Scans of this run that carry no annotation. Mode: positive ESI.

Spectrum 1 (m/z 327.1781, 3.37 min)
<peakList>
<peak mz="74.0967" intensity="12"/>
<peak mz="89.0598" intensity="7"/>
<peak mz="98.9843" intensity="8"/>
<peak mz="111.0801" intensity="6"/>
<peak mz="217.9306" intensity="6"/>
<peak mz="327.1778" intensity="100"/>
</peakList>

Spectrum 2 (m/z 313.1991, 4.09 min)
<peakList>
<peak mz="67.0545" intensity="11"/>
<peak mz="71.0860" intensity="7"/>
<peak mz="74.0968" intensity="5"/>
<peak mz="81.0701" intensity="13"/>
<peak mz="83.0857" intensity="8"/>
<peak mz="93.0700" intensity="5"/>
<peak mz="107.0857" intensity="7"/>
<peak mz="119.0858" intensity="7"/>
<peak mz="121.1014" intensity="10"/>
<peak mz="123.1169" intensity="6"/>
<peak mz="130.8270" intensity="5"/>
<peak mz="135.0804" intensity="5"/>
<peak mz="141.1275" intensity="13"/>
<peak mz="163.8708" intensity="5"/>
<peak mz="268.7592" intensity="5"/>
<peak mz="277.2170" intensity="10"/>
<peak mz="282.8331" intensity="5"/>
<peak mz="295.2269" intensity="16"/>
<peak mz="313.1986" intensity="100"/>
</peakList>

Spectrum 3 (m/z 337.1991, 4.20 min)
<peakList>
<peak mz="63.9594" intensity="4"/>
<peak mz="80.9481" intensity="9"/>
<peak mz="81.0701" intensity="6"/>
<peak mz="82.9452" intensity="5"/>
<peak mz="90.9767" intensity="16"/>
<peak mz="113.0235" intensity="5"/>
<peak mz="117.1487" intensity="5"/>
<peak mz="119.9452" intensity="6"/>
<peak mz="126.0656" intensity="5"/>
<peak mz="174.2000" intensity="5"/>
<peak mz="240.2770" intensity="6"/>
<peak mz="273.1884" intensity="10"/>
<peak mz="274.1914" intensity="5"/>
<peak mz="292.7935" intensity="7"/>
<peak mz="302.7708" intensity="6"/>
<peak mz="337.1989" intensity="100"/>
</peakList>

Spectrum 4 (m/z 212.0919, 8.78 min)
<peakList>
<peak mz="55.0548" intensity="31"/>
<peak mz="67.0547" intensity="33"/>
<peak mz="69.0339" intensity="35"/>
<peak mz="69.0703" intensity="31"/>
<peak mz="71.0495" intensity="30"/>
<peak mz="81.0337" intensity="56"/>
<peak mz="81.0700" intensity="66"/>
<peak mz="82.0653" intensity="35"/>
<peak mz="83.0217" intensity="30"/>
<peak mz="85.0286" intensity="30"/>
<peak mz="88.0757" intensity="71"/>
<peak mz="91.0544" intensity="33"/>
<peak mz="93.0700" intensity="48"/>
<peak mz="97.0648" intensity="29"/>
<peak mz="107.0855" intensity="56"/>
<peak mz="108.0444" intensity="30"/>
<peak mz="111.0442" intensity="60"/>
<peak mz="121.0758" intensity="34"/>
<peak mz="121.1010" intensity="28"/>
<peak mz="134.0600" intensity="50"/>
<peak mz="141.1386" intensity="36"/>
<peak mz="148.0761" intensity="35"/>
<peak mz="149.0710" intensity="58"/>
<peak mz="149.0960" intensity="37"/>
<peak mz="153.0913" intensity="35"/>
<peak mz="156.0679" intensity="30"/>
<peak mz="157.0764" intensity="30"/>
<peak mz="166.0864" intensity="33"/>
<peak mz="167.1431" intensity="30"/>
<peak mz="167.1545" intensity="39"/>
<peak mz="184.0873" intensity="37"/>
<peak mz="185.0710" intensity="98"/>
<peak mz="194.0814" intensity="100"/>
<peak mz="195.0764" intensity="34"/>
<peak mz="195.1122" intensity="32"/>
<peak mz="212.0919" intensity="94"/>
</peakList>

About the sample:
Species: Homo sapiens
Mass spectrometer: Q Exactive
Material: human milk
Keywords: Human milk, Breastmilk
